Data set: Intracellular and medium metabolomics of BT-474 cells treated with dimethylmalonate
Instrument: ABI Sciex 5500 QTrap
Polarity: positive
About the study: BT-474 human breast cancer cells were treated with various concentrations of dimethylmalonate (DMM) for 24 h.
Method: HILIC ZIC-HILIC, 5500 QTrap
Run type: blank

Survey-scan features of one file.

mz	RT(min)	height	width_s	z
86.096	3.61	1.9e3	4	-
69.070	3.77	5.6e2	3	-
86.096	4.13	1.9e3	4	-
69.070	4.30	2.0e3	3	-
69.070	4.38	2.1e3	3	-
86.096	4.39	2.5e3	9	-
86.096	4.70	1.9e3	2	-
69.070	4.84	9.0e2	4	-
76.039	6.37	4.3e4	75	-
90.055	6.40	7.5e4	120	-
122.027	6.77	6.1e4	24	-
60.080	10.03	2.3e3	34	-
